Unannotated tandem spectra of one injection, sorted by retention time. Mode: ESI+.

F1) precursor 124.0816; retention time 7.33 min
     mass  Height %
 118.9717       100

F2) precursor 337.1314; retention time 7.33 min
     mass  Height %
 120.0794        79
 182.8975        89
 184.9813        57
 200.9523        57
 204.9865       100
 206.1240        79
 211.8716        64
 236.9383        96
 276.0973        71
 283.1086        64
 296.1614        75
 301.1165        75

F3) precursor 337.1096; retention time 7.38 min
     mass  Height %
  97.1064         3
 111.1154         4
 140.9075         3
 180.8791         2
 184.0450         3
 184.0721         5
 191.0209         4
 301.9535         3
 310.9332         2
 326.1307         3
 335.1191         3
 335.1777         5
 337.1060       100

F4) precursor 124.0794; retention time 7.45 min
     mass  Height %
  84.0439       100

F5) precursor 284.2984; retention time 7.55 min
     mass  Height %
  83.0853         6
  90.9794         4
  95.0877         6
 113.0920         6
 121.0994         5
 123.1161        13
 139.1088         5
 164.1499         4
 196.9867         5
 223.1246         6
 247.2368         6
 248.2506         6
 256.1229         4
 284.2974       100

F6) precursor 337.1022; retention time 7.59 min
     mass  Height %
  81.8700         7
  90.9768         3
  96.0849         4
  97.0988         5
 123.1173         5
 125.1160         3
 142.1214         5
 169.0216         3
 179.0366         5
 235.1094         4
 239.1569         3
 296.1589         3
 316.1400         3
 317.1683         3
 335.1244         3
 335.2389         6
 337.1071       100

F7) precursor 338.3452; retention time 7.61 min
     mass  Height %
  80.9473        34
  83.0860        33
 142.9365        24
 162.8926        26
 176.1170        30
 178.0517        22
 184.8884        24
 218.8703        33
 223.0986        24
 255.1487        39
 275.1256        19
 277.1444        27
 282.0268        39
 323.1262        19
 338.3479       100

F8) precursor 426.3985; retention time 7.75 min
     mass  Height %
  80.9481         8
  85.1017         3
  91.0533         4
  93.0665         3
  96.0787         4
 139.1168         3
 166.1209         4
 184.1351        21
 184.8846         3
 220.0342         3
 240.2662         4
 242.2836        15
 243.2937         9
 256.0898         3
 281.2074         4
 302.8177         4
 311.2795         5
 324.3230         6
 336.3207         3
 361.2115         3
 366.2721         3
 379.3138         3
 380.2793         4
 380.3885        15
 381.3979         6
 385.2310         6
 406.1537         3
 407.0354         5
 408.2755         3
 408.3832       100
 408.9015         5
 409.2048         4
 409.3884        26
 420.7937         4
 424.3433         5
 426.3936        46

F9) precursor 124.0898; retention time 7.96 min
     mass  Height %
  87.8819         3
 107.0586         2
 115.9658         1
 124.0868       100

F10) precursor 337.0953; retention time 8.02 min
     mass  Height %
  95.0914        85
 149.1311        67
 155.1662        44
 158.9839        38
 213.1083       100
 290.8869        44
 303.3015        62
 321.1263        40
 335.1888        40
 335.2961        44

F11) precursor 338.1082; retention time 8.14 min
     mass  Height %
 110.1009         8
 118.9708         8
 151.1557         8
 161.0088         6
 169.0256         7
 172.1757        12
 201.8600         5
 229.1470         5
 235.1633         6
 257.1615        10
 291.1987         5
 294.0543         6
 298.3111       100
 299.2358        10
 299.3104        12
 308.8940         8
 321.3122         7
 332.6742         5
 338.1073        57

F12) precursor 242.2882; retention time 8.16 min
     mass  Height %
 162.0056         9
 166.1557         7
 188.0879        12
 239.2317         8
 242.2842       100

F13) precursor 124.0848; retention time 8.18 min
     mass  Height %
  82.0669         2
  83.0597         3
 115.9621         5
 124.0864       100

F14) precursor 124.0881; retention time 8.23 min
     mass  Height %
  75.0506         1
  83.0607         3
  84.0575         1
 105.8820         1
 124.0870       100

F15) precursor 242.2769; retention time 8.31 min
     mass  Height %
  89.0584        34
  97.1027        32
 149.0913        29
 164.1211        52
 174.9011        59
 184.8860       100
 216.1266        48

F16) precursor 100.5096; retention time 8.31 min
     mass  Height %
  98.0056       100

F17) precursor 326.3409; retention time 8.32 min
     mass  Height %
  77.0297         8
  90.9774         5
  98.0961         8
 116.9679         4
 137.0329         8
 156.9446         4
 167.1755         6
 184.8908         6
 230.8800         6
 261.8994         8
 279.9097         5
 281.9092         5
 282.8992         6
 283.0533         5
 284.2935        16
 285.2886         5
 286.3089         8
 287.1774         5
 302.9251         4
 326.3385       100

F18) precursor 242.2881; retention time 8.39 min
     mass  Height %
  82.9460         5
  95.0489         4
 127.9810         6
 174.9310         6
 184.8898        11
 184.9758         4
 215.8730         5
 242.2861       100

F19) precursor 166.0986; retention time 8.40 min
     mass  Height %
  83.0530         5
 123.0882         6
 124.0870       100
 125.0685         7
 125.0900         7
 126.0746         4
 133.9724         6
 141.9686         4
 148.0885         3
 150.0863         3
 166.0973        78

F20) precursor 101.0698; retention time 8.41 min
     mass  Height %
  83.0853         6
  98.0050         8
 101.0701       100

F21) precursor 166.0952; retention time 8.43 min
     mass  Height %
  80.9489         4
 107.0578         5
 107.9635         4
 109.1026         3
 124.0863        54
 125.0331         3
 125.0701         7
 125.0882         4
 141.9864         4
 148.0892         4
 164.0573         3
 166.0976       100

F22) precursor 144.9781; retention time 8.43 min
     mass  Height %
  85.0416         4
  98.9463         4
 104.0488        14
 121.9658       100
 122.9680         3
 123.9649        17
 131.9658         8

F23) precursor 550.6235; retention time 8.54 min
     mass  Height %
 104.9932         2
 107.9677         1
 120.9833         2
 177.0858         3
 184.8889         5
 185.8869         2
 186.1266         2
 210.1894         2
 237.0495         2
 241.1498         2
 259.0236         1
 259.9212         2
 296.2581         3
 296.3473         2
 298.3448         5
 299.3206         2
 299.3482         1
 304.0772         3
 342.7763         2
 353.8033         2
 371.2455         1
 384.2019         2
 385.1778         2
 395.2083         2
 501.3183         2
 509.7541         3
 516.6226         2
 527.0615         1
 533.4036         1
 547.5269         3
 547.7983         2
 550.6290       100

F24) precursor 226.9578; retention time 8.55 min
     mass  Height %
  90.9749       100
 100.1133        10
 137.1363        12
 142.9913        12
 143.9621         8
 158.9598        10
 161.9670        11
 162.9037         7
 187.0898         8
 191.1434         7
 199.0940         7
 202.9749        11

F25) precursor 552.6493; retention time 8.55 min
     mass  Height %
  80.9451         2
  87.0412         2
 117.0877         2
 184.8881         5
 216.1010         2
 216.9232         3
 275.7949         3
 282.2825         2
 282.3145         3
 298.3159         3
 298.3461        10
 342.7715         3
 371.2081         2
 376.9180         3
 402.7500         3
 501.3265         2
 539.4458         2
 546.1265         2
 550.4283         3
 550.5551         2
 550.6287       100
 550.7010         2
 551.0143         4

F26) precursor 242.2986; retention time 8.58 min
     mass  Height %
 126.0305        50
 127.0684        46
 158.1018        67
 167.0857        48
 184.8923        74
 228.8880       100

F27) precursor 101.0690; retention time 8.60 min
     mass  Height %
 100.1148         6
 100.5101         5
 101.0702       100

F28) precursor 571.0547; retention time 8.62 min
     mass  Height %
  81.0302         9
 117.0918        17
 126.0281         4
 132.9867         4
 157.1212         5
 189.1312         5
 228.8150         6
 248.1649         6
 283.2530         4
 284.2983         5
 284.8175         5
 300.2558         4
 300.2874        13
 311.3167         7
 342.7688        10
 352.7992         8
 365.2664         4
 414.6868         5
 516.8419         4
 543.2687         4
 544.1752         4
 546.8957         5
 560.9600         4
 567.5658         5
 568.5729        29
 568.9434         6
 569.0643         4
 569.4482         4
 571.0556       100

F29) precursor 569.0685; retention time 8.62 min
     mass  Height %
  99.0404        39
 162.9046        31
 175.0699        38
 186.1212        75
 190.8990        40
 210.9112        40
 215.1494        66
 226.8777        34
 233.1760        30
 247.8294        50
 252.8689        38
 278.0211        38
 282.2800       100
 283.2756        52
 285.2433        30
 291.1924        35
 300.2914        62
 306.8858        31
 309.3209        30
 328.3414        32
 346.7841        32
 352.7700        35
 352.7994        45
 362.8823        30
 393.1064        38
 400.7284        35
 506.3297        29
 565.5789        62
 565.7149        44
 567.4564        38
 567.5098        30

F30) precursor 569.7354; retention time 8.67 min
     mass  Height %
  81.0308        57
  90.9788        41
 133.0890        31
 158.9644        36
 184.8877        32
 186.1258        31
 190.0182        32
 244.1366        37
 244.1660        31
 248.1753        36
 254.2692        31
 265.0679        32
 282.2744       100
 284.8123        41
 293.1841        43
 298.2172        36
 330.2020        44
 332.9457        32
 352.8002        32
 363.9274        40
 400.7467        32
 401.0351        37
 504.4387        43
 566.5532        43

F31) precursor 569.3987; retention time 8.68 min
     mass  Height %
 117.0926        67
 133.0655        43
 184.8570        43
 184.8909       100
 214.1466        43
 233.0313        47
 233.1704        43
 240.2400        45
 246.9862        48
 261.1416        47
 281.2536        45
 283.2725        63
 284.2563        48
 284.8031        45
 284.9736        47
 300.2862        80
 310.3237        75
 311.3197        82
 351.2302        85
 352.7998        85
 381.2488        43
 438.2636        47
 486.9643        48
 496.3186        43
 505.3238        45
 550.4690        42
 566.5715        47
 566.5845        68

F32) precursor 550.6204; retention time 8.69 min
     mass  Height %
 147.0106        13
 161.1060        14
 175.1341        39
 185.8948        10
 190.9079        14
 208.9209        11
 214.1146        14
 216.9171        14
 222.8709        11
 242.8458        16
 249.1460         9
 282.2726        10
 286.8053         9
 294.9480        11
 297.3231         9
 298.3462       100
 299.3507        27
 300.3090        10
 378.7119        10
 384.7408        20
 397.3349        11
 402.7406        10
 411.7618        14
 425.8732        11
 427.9877        14
 429.0939        15
 436.7816         9
 489.3624         9
 490.3099         9
 500.8636        10
 535.5180        14
 547.3607         9
 548.4894        15

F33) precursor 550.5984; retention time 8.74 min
     mass  Height %
  90.9769        16
 101.0372        16
 168.0433        18
 184.8877        21
 190.8998        17
 193.0818        20
 200.8653        13
 204.9081        14
 212.8981        20
 216.9670        21
 267.7119        13
 273.0684        16
 287.0074        15
 298.2401        14
 298.3439       100
 299.3453        51
 340.8137        15
 346.7880        13
 354.8073        17
 371.7895        14
 384.7381        16
 385.9450        14
 394.6938        15
 400.6676        21
 410.7498        18
 413.2907        14
 435.0910        20
 446.7181        22
 463.2202        14
 475.2837        16
 501.5770        17
 523.9849        14
 526.7458        13
 533.9290        21
 547.3206        18
 548.5887        28

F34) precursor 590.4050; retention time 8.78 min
     mass  Height %
  81.0369         3
 117.0937         4
 186.1247         6
 190.9093         2
 197.0700         2
 215.1449         3
 236.2422         4
 264.2661         7
 284.8109         3
 286.8563         2
 342.7701         4
 352.7981         4
 422.9570         3
 449.7213         2
 485.8000         3
 541.9114         4
 553.2979         2
 576.5803         3
 587.5506        65
 588.3855         4
 588.5536        29
 590.4000       100

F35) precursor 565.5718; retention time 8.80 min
     mass  Height %
 182.8957         5
 190.9032         8
 208.9168         5
 226.9507        16
 227.9505         7
 233.0257         5
 237.1101         5
 271.2403         6
 281.2943        26
 282.2781       100
 283.1952         8
 283.2795        29
 284.8094        10
 285.8199         5
 291.2148         5
 292.2260         5
 299.2987        25
 300.2880         7
 304.3094         6
 309.3268        19
 310.3114        85
 311.3137        17
 327.3120         5
 327.3357         8
 328.3322         5
 331.1279         6
 344.7172         6
 352.7932        13
 353.7889         5
 403.2614         6
 432.8390         7
 446.7165         5
 562.3764         6
 563.3175        10
 563.3726        12
 565.5731        58

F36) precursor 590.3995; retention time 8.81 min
     mass  Height %
  81.0320         6
  82.9433         5
 107.0867         2
 117.0908         8
 174.0770         3
 175.1337         3
 200.1206         2
 244.1624         4
 252.8749         4
 253.9424         2
 264.2653         5
 273.1590         3
 282.2824         3
 284.8081         3
 302.2034         3
 306.2184         2
 313.1996         2
 321.9187         2
 545.3569         3
 576.5788         4
 576.7224         2
 585.3816         2
 587.4525         5
 587.5498       100
 588.3715         4
 588.4533         2
 588.5505        34
 588.8967         4
 590.4005        85

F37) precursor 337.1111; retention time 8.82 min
     mass  Height %
  83.0837        63
  88.0763        66
 124.9168        61
 128.1086        78
 169.0444       100
 181.8507        41
 208.9109        44
 212.1088        39
 277.1782        59
 322.2333        54
 335.2007        56

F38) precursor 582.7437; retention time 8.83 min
     mass  Height %
  81.0298        61
  90.9752        22
  99.0786        21
 107.9699        24
 117.0909       100
 121.0957        21
 145.0866        24
 155.0892        25
 157.1031        28
 175.1321        49
 175.9487        24
 184.8879        31
 186.1183        25
 204.9700        29
 233.1673        25
 244.1648        34
 247.8321        34
 248.1596        22
 251.1255        22
 266.8742        29
 270.7132        29
 281.2599        24
 282.1155        27
 286.8271        20
 299.1404        96
 300.1399        43
 338.2574        20
 371.7394        29
 388.8504        29
 389.7700        27
 436.3146        27
 438.2857        28
 447.2952        21
 545.3646        21
 579.6652        23
 580.4634        45

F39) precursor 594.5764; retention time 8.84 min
     mass  Height %
  83.0215        11
  93.0697         9
 116.1072         7
 117.0895         8
 140.0694        13
 161.9158         7
 175.1369         7
 184.8828        16
 191.8151        11
 202.9006        14
 234.2288         9
 235.9723         7
 236.2373        29
 237.2388         8
 245.7568        11
 252.2775        15
 252.8806        10
 264.2679       100
 265.2724        21
 282.2824        21
 282.8187        17
 284.8140        16
 310.2299         8
 312.3292         7
 346.7955         8
 384.7405         7
 410.7629        11
 503.3289         9
 507.1228         7
 558.4772         8
 576.5780        36
 577.5769        43
 581.3896        11
 591.4084        18
 591.7512        16
 592.3961        12

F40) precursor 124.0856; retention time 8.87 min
     mass  Height %
  83.0602         3
  84.0536         1
  97.0736         1
 124.0859       100

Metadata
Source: Homo sapiens
Instrument: impact
This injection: time: day 0; method: C18 reverse phase, ESI positive, Maxis Impact HD; material: feces; clinical group: healthy; extract: ethanol-water (9:1)
Dataset: Malawi Legume Study
Tags: Stool, metabolomics
Repository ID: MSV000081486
